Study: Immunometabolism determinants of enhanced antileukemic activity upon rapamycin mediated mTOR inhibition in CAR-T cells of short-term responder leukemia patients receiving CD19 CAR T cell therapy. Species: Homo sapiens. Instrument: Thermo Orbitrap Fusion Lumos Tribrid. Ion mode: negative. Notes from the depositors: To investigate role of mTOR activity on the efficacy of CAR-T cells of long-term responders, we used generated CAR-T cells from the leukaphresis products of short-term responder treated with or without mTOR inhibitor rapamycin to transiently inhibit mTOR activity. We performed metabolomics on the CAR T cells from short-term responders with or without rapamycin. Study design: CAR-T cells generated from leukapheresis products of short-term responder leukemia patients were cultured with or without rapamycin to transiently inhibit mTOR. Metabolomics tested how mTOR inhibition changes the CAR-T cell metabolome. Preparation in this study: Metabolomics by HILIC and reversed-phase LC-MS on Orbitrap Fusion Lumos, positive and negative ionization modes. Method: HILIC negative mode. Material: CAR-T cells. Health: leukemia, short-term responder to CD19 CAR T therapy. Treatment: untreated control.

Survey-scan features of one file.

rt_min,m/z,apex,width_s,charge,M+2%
15.29,159.0675,1.4e5,5,-,-
15.29,161.0468,1.4e5,4,-,-
15.29,189.0782,1.3e5,5,-,-
15.29,126.0308,1.3e5,4,-,-
15.29,154.0622,1.3e5,5,-,-
15.29,205.0729,1.3e5,5,-,-
15.29,249.9781,1.2e5,10,-,-
15.29,144.0567,1.2e5,5,-,-
15.29,82.0411,1.1e5,5,-,-
15.29,147.0676,1.1e5,5,-,-
15.29,173.0468,1.1e5,5,-,-
15.29,177.0781,1.1e5,5,-,-
15.29,135.0564,1.0e5,5,-,-
15.29,128.0353,1.0e5,21,-,-
15.29,179.0574,1.0e5,4,-,-
15.29,191.0574,9.6e4,4,-,-
15.29,94.0047,9.1e4,4,-,-
15.29,79.0301,9.0e4,5,-,-
15.29,176.0465,9.0e4,4,-,-
15.29,111.0563,8.9e4,5,-,-
15.29,100.0404,8.8e4,5,-,-
15.29,101.0356,8.8e4,4,-,-
15.29,193.0730,8.6e4,5,-,-
15.29,135.0312,8.0e4,4,-,-
15.29,201.0781,7.9e4,5,-,-
15.29,190.0622,7.7e4,5,-,-
15.29,96.0567,7.6e4,5,-,-
15.29,108.0567,7.3e4,5,-,-
15.29,149.0356,7.3e4,4,-,-
15.29,180.0778,7.1e4,5,-,-
15.29,174.0672,6.9e4,5,-,-
15.29,142.0410,6.8e4,5,-,-
15.29,124.0152,6.6e4,3,-,-
15.29,132.0203,6.5e4,4,-,-
15.29,192.0778,6.3e4,5,-,-
15.29,147.0311,6.3e4,5,-,-
15.29,203.0573,6.1e4,5,-,-
15.29,159.0311,6.1e4,4,-,-
15.29,103.0176,6.0e4,4,-,-
15.29,141.0669,6.0e4,5,-,-
15.29,208.0727,5.9e4,4,-,-
15.29,85.0407,5.8e4,5,-,-
15.29,126.0196,5.7e4,5,-,-
15.29,173.0831,5.7e4,5,-,-
15.29,93.0458,5.7e4,5,-,-
15.29,84.0203,5.7e4,5,-,-
15.29,182.0571,5.5e4,5,-,-
15.29,153.0306,5.5e4,20,-,-
15.29,194.0570,5.5e4,5,-,-
15.29,219.0886,5.5e4,5,-,-
15.29,216.0889,5.5e4,5,-,-
15.29,72.0091,5.5e4,6,-,-
15.29,162.0309,5.3e4,4,-,-
15.29,217.0729,5.3e4,5,-,-
15.29,151.0625,5.3e4,5,-,-
15.29,214.0734,5.3e4,5,-,-
15.29,115.0302,5.1e4,5,-,-
15.29,158.0360,5.1e4,4,-,-
15.29,94.0411,5.1e4,5,-,-
15.29,180.0414,5.1e4,4,-,-
15.29,172.0628,5.0e4,5,-,-
15.29,143.0362,5.0e4,5,-,-
15.29,172.0516,5.0e4,5,-,-
15.29,328.9842,4.9e4,14,-,-
15.29,87.0200,4.8e4,5,-,-
15.29,118.0047,4.8e4,4,-,-
15.29,163.0513,4.7e4,4,-,-
15.29,156.0567,4.6e4,5,-,-
15.29,117.0458,4.6e4,5,-,-
15.29,164.0829,4.6e4,5,-,-
15.29,207.0887,4.5e4,5,-,-
15.29,188.0577,4.4e4,5,-,-
15.29,153.0669,4.3e4,4,-,-
15.29,168.0778,4.3e4,5,-,-
15.29,96.0455,4.3e4,5,-,-
15.29,232.0839,4.3e4,5,-,-
15.29,190.0735,4.3e4,5,-,-
15.30,291.9887,2.0e5,6,1,-
15.30,96.0329,4.8e4,5,-,-
15.30,165.0781,4.4e4,5,-,-
15.33,111.0088,1.4e5,13,-,-
15.33,146.0723,8.1e4,5,-,-
15.33,106.0445,7.5e4,5,-,-
15.33,186.0785,6.5e4,4,-,-
15.33,134.0723,6.2e4,5,-,-
15.33,107.0381,4.5e4,6,-,-
15.33,228.0890,4.4e4,5,-,-
15.33,198.0784,4.4e4,5,-,-
15.33,185.0830,4.3e4,6,-,-
15.34,174.9469,3.1e5,11,-,-
15.34,101.0608,2.9e5,13,-,-
15.34,201.0255,2.3e5,5,1,12
15.34,216.9284,1.6e5,14,-,-
15.34,178.9727,1.5e5,14,-,-
15.34,287.9942,1.5e5,4,-,-
15.34,87.0452,1.5e5,13,-,-
15.34,112.0152,1.2e5,5,-,-
15.34,254.9589,1.1e5,3,-,-
15.34,94.9807,1.1e5,12,-,-
15.34,293.1759,1.0e5,4,-,-
15.34,119.0170,7.7e4,9,-,-
15.34,230.9801,7.2e4,4,-,-
15.34,115.0764,7.0e4,11,-,-
15.34,96.9603,6.8e4,16,-,-
15.34,198.9179,6.3e4,14,-,-
15.34,325.1843,5.8e4,4,-,-
15.34,116.9286,5.3e4,3,-,-
15.34,311.1687,5.2e4,5,-,-
15.34,292.9141,5.1e4,3,-,-
15.34,227.2017,5.1e4,14,-,-
15.34,92.9749,5.0e4,4,-,-
15.34,202.9874,4.9e4,3,-,-
15.34,336.8875,4.6e4,15,-,-
15.34,260.9967,4.3e4,20,-,-
15.34,268.9421,2.2e5,3,-,-
15.34,172.9579,1.6e5,2,-,-
15.34,210.9100,1.0e5,3,-,-
15.34,127.0013,8.0e4,4,-,-
15.34,121.0295,7.5e4,3,-,-
15.34,236.9712,6.6e4,4,-,-
15.34,304.9091,5.9e4,2,-,-
15.34,299.0062,5.7e4,2,-,-
15.34,276.9404,4.6e4,4,-,-
